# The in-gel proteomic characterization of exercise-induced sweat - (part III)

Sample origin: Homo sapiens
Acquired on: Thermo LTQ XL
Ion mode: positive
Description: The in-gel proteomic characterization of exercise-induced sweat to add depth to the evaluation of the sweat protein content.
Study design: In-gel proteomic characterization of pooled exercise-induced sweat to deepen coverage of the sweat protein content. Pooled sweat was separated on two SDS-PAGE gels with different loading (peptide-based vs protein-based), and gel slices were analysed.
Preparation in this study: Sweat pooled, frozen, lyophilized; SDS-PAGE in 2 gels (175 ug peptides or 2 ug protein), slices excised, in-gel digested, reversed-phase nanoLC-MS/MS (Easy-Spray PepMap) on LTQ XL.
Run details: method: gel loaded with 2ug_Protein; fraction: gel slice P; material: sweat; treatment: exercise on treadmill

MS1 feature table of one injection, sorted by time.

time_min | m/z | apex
27.63 | 702.365 | 8.9e3
27.76 | 383.973 | 1.8e4
27.76 | 750.383 | 1.4e4
27.76 | 504.106 | 9.6e3
27.76 | 412.037 | 7.8e3
27.76 | 446.117 | 7.0e3
27.76 | 399.720 | 6.7e3
27.88 | 809.420 | 6.3e4
27.88 | 604.226 | 5.2e4
27.88 | 993.315 | 4.8e4
27.88 | 1207.446 | 3.2e4
27.88 | 420.013 | 1.0e4
28.01 | 624.807 | 3.0e4
28.01 | 711.383 | 2.6e4
28.01 | 652.321 | 2.5e4
28.01 | 389.990 | 1.7e4
28.01 | 615.802 | 1.5e4
28.01 | 535.998 | 1.1e4
28.01 | 514.016 | 1.1e4
28.14 | 684.122 | 1.5e4
28.14 | 706.104 | 1.0e4
28.14 | 584.065 | 7.8e3
28.14 | 431.017 | 7.6e3
28.27 | 441.257 | 8.0e4
28.27 | 423.222 | 7.1e4
28.27 | 459.291 | 5.2e4
28.27 | 388.254 | 5.0e4
28.27 | 591.277 | 4.0e4
28.27 | 352.186 | 3.1e4
28.27 | 426.013 | 2.4e4
28.27 | 563.299 | 2.1e4
28.27 | 494.296 | 1.9e4
28.27 | 427.989 | 1.1e4
28.27 | 507.077 | 5.8e3
28.39 | 359.028 | 5.1e4
28.39 | 529.057 | 1.3e4
28.39 | 451.973 | 1.1e4
28.52 | 621.101 | 1.4e4
28.52 | 418.994 | 9.2e3
28.65 | 779.848 | 5.0e4
